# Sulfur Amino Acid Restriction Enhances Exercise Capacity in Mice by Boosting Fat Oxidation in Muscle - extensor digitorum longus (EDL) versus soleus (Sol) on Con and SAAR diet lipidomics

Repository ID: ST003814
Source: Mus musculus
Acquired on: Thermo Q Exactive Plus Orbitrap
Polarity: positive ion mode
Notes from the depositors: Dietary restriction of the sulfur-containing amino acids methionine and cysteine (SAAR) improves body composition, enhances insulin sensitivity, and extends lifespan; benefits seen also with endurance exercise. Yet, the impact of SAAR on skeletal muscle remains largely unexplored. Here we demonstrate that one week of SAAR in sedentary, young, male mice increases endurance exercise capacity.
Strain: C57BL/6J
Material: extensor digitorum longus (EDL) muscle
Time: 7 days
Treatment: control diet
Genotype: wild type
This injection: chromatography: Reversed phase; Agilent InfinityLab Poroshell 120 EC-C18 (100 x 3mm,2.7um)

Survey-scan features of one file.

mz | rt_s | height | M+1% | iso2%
670.541 | 1049 | 1.9e5 | - | -
313.273 | 1051 | 5.5e5 | - | -
960.822 | 1051 | 4.3e5 | 67 | -
836.734 | 1051 | 3.7e5 | - | -
883.699 | 1051 | 3.2e5 | 52 | -
501.430 | 1051 | 1.9e5 | - | -
849.671 | 1051 | 1.6e5 | - | -
737.749 | 1052 | 4.7e5 | - | -
672.626 | 1052 | 3.4e5 | 45 | -
767.443 | 1052 | 3.0e5 | - | -
583.566 | 1052 | 2.4e5 | - | -
751.765 | 1052 | 2.1e5 | - | -
795.629 | 1052 | 1.8e5 | - | -
556.530 | 1052 | 1.8e5 | - | -
723.732 | 1052 | 1.6e5 | - | -
732.613 | 1053 | 8.6e5 | 45 | -
590.493 | 1053 | 7.6e5 | 43 | -
694.598 | 1053 | 7.4e5 | 44 | -
724.681 | 1053 | 1.9e5 | - | -
916.760 | 1053 | 1.6e5 | - | -
724.488 | 1055 | 1.4e6 | 49 | 11
623.368 | 1055 | 9.9e5 | 46 | -
682.430 | 1055 | 4.7e5 | 28 | -
912.765 | 1055 | 3.7e5 | 54 | -
341.305 | 1055 | 3.4e5 | - | -
647.558 | 1055 | 3.2e5 | 62 | -
738.504 | 1055 | 2.4e5 | 57 | -
737.483 | 1055 | 2.4e5 | - | -
701.413 | 1055 | 2.3e5 | - | -
343.055 | 1055 | 1.9e5 | - | -
746.704 | 1055 | 1.5e5 | - | -
761.484 | 1055 | 1.5e5 | - | -
808.583 | 1055 | 1.5e5 | 57 | -
768.514 | 1055 | 1.5e5 | - | -
863.752 | 1056 | 3.7e5 | - | -
726.660 | 1056 | 3.1e5 | 50 | -
563.576 | 1056 | 2.6e5 | 46 | -
869.722 | 1056 | 2.1e5 | - | -
625.576 | 1056 | 1.5e5 | - | -
271.242 | 1058 | 8.3e5 | 23 | -
824.654 | 1058 | 5.5e5 | 58 | -
974.838 | 1058 | 3.6e5 | 73 | -
648.608 | 1058 | 3.3e5 | 56 | -
580.602 | 1058 | 2.6e5 | 48 | -
886.725 | 1058 | 2.4e5 | 64 | -
712.644 | 1058 | 1.9e5 | - | -
858.717 | 1058 | 1.6e5 | - | -
835.602 | 1058 | 1.6e5 | - | -
588.477 | 1059 | 9.5e5 | 48 | -
909.715 | 1059 | 6.5e5 | 54 | -
986.838 | 1059 | 6.2e5 | 73 | -
791.499 | 1059 | 4.9e5 | 41 | -
636.665 | 1059 | 2.3e5 | - | -
862.749 | 1060 | 6.1e5 | - | -
720.613 | 1060 | 4.8e5 | 52 | -
738.660 | 1060 | 4.6e5 | 47 | -
526.316 | 1060 | 4.0e5 | - | -
710.629 | 1060 | 1.8e5 | - | -
752.676 | 1062 | 1.0e6 | 46 | -
854.746 | 1062 | 4.5e5 | - | -
766.693 | 1062 | 3.5e5 | 56 | -
952.759 | 1062 | 2.3e5 | 69 | -
696.686 | 1062 | 2.0e5 | - | -
838.749 | 1063 | 5.5e5 | 59 | -
764.676 | 1063 | 5.2e5 | 51 | -
652.660 | 1063 | 2.4e5 | 58 | -
577.592 | 1065 | 3.4e5 | - | -
591.396 | 1065 | 1.8e5 | - | -
529.461 | 1066 | 8.3e5 | 33 | -
935.731 | 1066 | 6.6e5 | 62 | 23
958.807 | 1066 | 4.5e5 | 55 | -
788.751 | 1066 | 3.7e5 | - | -
594.618 | 1066 | 2.9e5 | 52 | -
892.760 | 1066 | 2.4e5 | 69 | -
884.733 | 1066 | 1.9e5 | 70 | -
895.738 | 1066 | 1.9e5 | - | -
834.716 | 1066 | 1.8e5 | - | -
888.764 | 1067 | 8.8e5 | 65 | -
800.653 | 1067 | 2.9e5 | - | -
806.620 | 1067 | 2.0e5 | 70 | -
793.710 | 1067 | 2.0e5 | - | -
820.847 | 1067 | 1.9e5 | - | -
779.593 | 1067 | 1.6e5 | - | -
778.692 | 1069 | 7.5e5 | 53 | -
786.414 | 1069 | 7.1e5 | 41 | -
784.456 | 1069 | 4.8e5 | - | -
664.660 | 1069 | 4.4e5 | - | -
749.547 | 1069 | 3.4e5 | - | -
772.624 | 1069 | 3.2e5 | 48 | -
300.232 | 1069 | 3.2e5 | - | -
790.689 | 1069 | 2.9e5 | 65 | -
851.537 | 1069 | 1.9e5 | - | -
736.646 | 1069 | 1.7e5 | - | -
863.537 | 1070 | 1.1e6 | 41 | -
864.765 | 1070 | 8.6e5 | 66 | -
699.594 | 1070 | 5.1e5 | - | -
826.670 | 1070 | 3.6e5 | 67 | -
792.605 | 1070 | 2.8e5 | 58 | -
670.598 | 1070 | 2.3e5 | - | -
844.680 | 1070 | 2.0e5 | - | -
705.500 | 1070 | 1.8e5 | - | -
946.843 | 1070 | 1.4e5 | - | -
786.652 | 1072 | 3.8e5 | 60 | -
699.548 | 1072 | 3.3e5 | 52 | -
800.669 | 1072 | 2.9e5 | 62 | -
918.776 | 1072 | 2.8e5 | 65 | -
314.247 | 1072 | 2.2e5 | - | -
828.687 | 1072 | 1.5e5 | - | -
819.625 | 1073 | 1.0e6 | 62 | 20
896.749 | 1073 | 4.0e5 | 83 | -
900.742 | 1073 | 3.6e5 | 59 | -
885.715 | 1073 | 2.0e5 | - | -
369.351 | 1073 | 1.5e5 | - | -
914.780 | 1074 | 8.2e5 | 58 | -
842.701 | 1074 | 4.0e5 | 82 | 32
910.749 | 1074 | 2.7e5 | 51 | -
273.257 | 1074 | 1.6e5 | - | -
962.838 | 1076 | 3.3e5 | 68 | -
732.616 | 1077 | 6.4e5 | 49 | -
696.614 | 1077 | 5.3e5 | 44 | -
804.705 | 1077 | 1.8e5 | 78 | -
816.707 | 1077 | 1.8e5 | - | -
628.587 | 1077 | 1.5e5 | - | -
602.493 | 1079 | 1.1e6 | 48 | -
911.730 | 1079 | 5.5e5 | 64 | -
988.854 | 1079 | 5.2e5 | 69 | 28
976.854 | 1079 | 2.4e5 | 58 | -
956.791 | 1079 | 2.2e5 | 72 | -
746.629 | 1079 | 2.0e5 | - | -
890.781 | 1080 | 9.5e5 | 60 | -
860.731 | 1080 | 3.5e5 | 63 | -
962.678 | 1080 | 2.2e5 | 59 | -
798.639 | 1080 | 2.0e5 | 53 | -
626.571 | 1081 | 4.5e5 | 43 | -
790.836 | 1081 | 3.0e5 | 50 | -
954.776 | 1081 | 2.5e5 | 67 | -
855.745 | 1081 | 2.5e5 | 48 | -
437.471 | 1081 | 1.7e5 | - | -
871.738 | 1081 | 1.7e5 | - | -
760.645 | 1083 | 8.0e5 | 43 | -
527.482 | 1083 | 4.6e5 | 30 | -
969.834 | 1083 | 1.6e5 | 93 | -
937.746 | 1084 | 5.9e5 | 58 | 22
722.629 | 1084 | 5.3e5 | 46 | -
960.822 | 1084 | 4.3e5 | 70 | -
570.545 | 1084 | 2.9e5 | - | -
705.602 | 1084 | 2.0e5 | - | -
553.519 | 1084 | 1.9e5 | - | -
583.425 | 1086 | 3.5e5 | 44 | -
795.474 | 1086 | 2.3e5 | - | -
678.676 | 1086 | 2.2e5 | - | -
840.764 | 1086 | 2.1e5 | 60 | -
882.777 | 1087 | 6.0e5 | 67 | 24
842.665 | 1087 | 2.7e5 | 61 | -
529.461 | 1087 | 2.3e5 | - | -
869.721 | 1087 | 1.7e5 | 59 | -
956.827 | 1087 | 1.5e5 | - | -
916.796 | 1088 | 8.7e5 | 56 | -
886.749 | 1088 | 7.0e5 | 69 | -
584.561 | 1088 | 4.0e5 | 36 | -
591.607 | 1088 | 2.2e5 | - | -
754.692 | 1088 | 2.2e5 | 55 | -
366.372 | 1088 | 2.1e5 | - | -
637.612 | 1088 | 1.9e5 | - | -
866.780 | 1090 | 8.0e5 | 62 | 21
958.806 | 1090 | 3.2e5 | 57 | -
920.791 | 1090 | 1.7e5 | - | -
609.581 | 1090 | 1.5e5 | - | -
696.686 | 1090 | 1.5e5 | - | -
780.707 | 1091 | 7.9e5 | 36 | -
892.796 | 1091 | 6.1e5 | 76 | -
766.691 | 1091 | 4.0e5 | 34 | 36
794.723 | 1091 | 3.5e5 | 43 | -
748.644 | 1091 | 3.1e5 | 54 | -
608.634 | 1091 | 2.6e5 | 48 | 33
697.644 | 1091 | 1.4e5 | - | -
792.707 | 1093 | 5.0e5 | 49 | -
819.530 | 1093 | 3.1e5 | 45 | -
489.224 | 1093 | 2.5e5 | - | -
817.757 | 1093 | 1.6e5 | - | -
680.691 | 1093 | 1.6e5 | - | -
490.337 | 1093 | 1.5e5 | - | -
763.703 | 1093 | 1.5e5 | - | -
909.794 | 1094 | 8.4e5 | 32 | -
912.765 | 1094 | 6.0e5 | 62 | -
511.451 | 1094 | 3.5e5 | 41 | -
781.758 | 1094 | 3.4e5 | - | -
773.640 | 1094 | 3.1e5 | - | -
605.623 | 1094 | 2.4e5 | - | -
895.737 | 1094 | 1.8e5 | - | -
913.746 | 1094 | 1.6e5 | - | -
786.652 | 1095 | 1.3e6 | 52 | -
800.668 | 1095 | 7.8e5 | 68 | 18
681.419 | 1095 | 7.7e5 | 48 | 23
806.722 | 1095 | 6.3e5 | 45 | -
647.987 | 1095 | 4.9e5 | 43 | -
528.477 | 1095 | 4.5e5 | 53 | -
669.439 | 1095 | 4.5e5 | 45 | -
772.636 | 1095 | 3.7e5 | - | -
522.561 | 1095 | 2.1e5 | - | -
